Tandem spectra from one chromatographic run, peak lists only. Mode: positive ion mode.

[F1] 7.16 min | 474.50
strong (>30%): 341.0169 429.0892 445.1207 445.2701 450.1794 451.1785 463.2890 464.2935
medium (5-30%): 221.0831 295.1027 342.0174 369.1167 411.2263 430.0804 431.0857 446.1198 446.2799 447.1146 452.1888 453.2311 456.2774 457.2777 459.1743 463.1509 465.2841 467.2589 469.2060 472.2795

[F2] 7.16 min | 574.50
strong (>30%): 555.2427 557.2702 558.2873 559.3171 569.2252 572.3422
medium (5-30%): 221.0875 433.2038 434.2084 449.1682 487.2981 505.2969 519.3222 542.3160 552.2137 553.2523 554.2638 555.3366 556.2549 561.2658 562.2817 563.2610 566.2247 568.3339 569.2823 569.3547 570.3126 571.2231

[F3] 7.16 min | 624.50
strong (>30%): 355.0711 616.3756 617.3740
medium (5-30%): 281.0517 356.0704 357.0630 531.3172 553.2906 598.3644 610.1866 610.3105 611.1910 612.1900 612.3296 613.1964 614.3513 618.3774
weak (<5%): 221.0835 317.1845 433.2082 446.2564 513.3146 532.3212 572.3480 594.3230 601.3593 614.1761 616.1827

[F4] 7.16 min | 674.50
strong (>30%): 654.3347 655.3367 656.3619 657.3570 672.3367
medium (5-30%): 341.0174 355.0721 429.0879 430.0881 569.2749 616.3826 617.3766 638.3539 652.3533 653.3652 658.3504 662.3978 664.3448 666.3285 667.3716 668.3569 669.3647 670.3250 670.3756 671.3463
weak (<5%): 221.0854 654.1417 663.3899

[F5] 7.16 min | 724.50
strong (>30%): 513.2922 638.3469 642.3856 683.4127 701.3193 705.3949 709.4260 710.4136 711.3749 717.4226 719.3627 721.3985 722.3787
medium (5-30%): 206.9760 557.3234 630.3577 640.3924 654.3145 656.3435 670.3781 705.2690 706.3946 714.3364 715.3534 715.4540 716.3708 716.4388 717.3460

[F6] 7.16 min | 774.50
strong (>30%): 765.4030 766.4062 767.4272 768.4222
medium (5-30%): 638.3891 709.4230 726.4541 727.4297 728.4252 750.4110 751.1351 751.4143 752.4186 753.4012 754.4143 756.3753 756.4409 757.3983 758.2244 758.4363 759.2079 759.4284 760.2236 761.2284 764.4289 765.0037 769.4263 770.4020

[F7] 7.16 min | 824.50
strong (>30%): 688.4579 749.4109 783.4205 801.3765 802.8536 807.4164 809.0866 809.4408 811.4030 817.4035 818.4263 821.8542
medium (5-30%): 112.8985 494.6028 696.5205 713.5440 800.4390 803.2325 803.3687 804.3937 807.4543 809.0223 816.3955 817.5200 819.6371 820.6320 820.9695

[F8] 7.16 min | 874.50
strong (>30%): 851.4576 860.4890 861.4940 862.5413 864.4941 867.4803 870.4668
medium (5-30%): 112.8982 530.5427 646.4893 702.3970 768.4135 818.3519 850.4615 852.4819 853.4057 854.4250 861.3865 863.4061 865.3754 865.4567 865.5278 866.3032 866.4196 866.5485 872.3787 872.7053 872.9355

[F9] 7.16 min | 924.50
strong (>30%): 903.5251 905.4866 906.4496 906.5104 907.4701 908.2504 908.4838 909.5007 913.5604 914.0559 916.5667
medium (5-30%): 882.3018 902.5090 904.5380 906.2491 907.1647 908.5264 910.4885 912.2455 913.1122 913.4451 915.5804 917.1280 917.5300 920.4926 920.5415 921.5040 922.4916

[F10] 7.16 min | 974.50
strong (>30%): 961.8553 962.2152 962.5482 963.4772 964.4857 968.3455 968.8237 972.5696
medium (5-30%): 112.8952 750.3801 860.4251 876.5142 886.5220 922.2415 938.3161 950.6330 954.3812 956.4940 957.7085 957.9445 959.5099 961.5068 963.1967 967.3298 969.5095 969.6326 970.3539 972.4050

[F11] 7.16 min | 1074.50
strong (>30%): 112.8971 668.4758 714.3968 797.3958 862.3234 870.3206 950.3108 1033.3676 1039.7739 1052.3206 1054.9930 1055.6031 1056.3787 1057.3153 1062.4000 1068.1754 1069.2650 1069.7130 1070.1195 1071.5197 1074.5061
medium (5-30%): 114.8927 1050.3562 1058.2430 1058.2982 1058.6473 1067.0911 1067.4786

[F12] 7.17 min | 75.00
strong (>30%): 59.0497
medium (5-30%): 53.0004 58.0671 60.0469 61.0335 67.0549 69.0423
weak (<5%): 53.0374

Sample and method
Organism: Homo sapiens
Acquired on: TripleTOF 5600+
Clinical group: NASH without carcinoma
Material: serum
Method: SWATH positive mode
Project: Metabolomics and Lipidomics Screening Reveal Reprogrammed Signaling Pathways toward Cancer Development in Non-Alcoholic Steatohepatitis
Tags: NASH, HCC, Cancer, Metabolomics
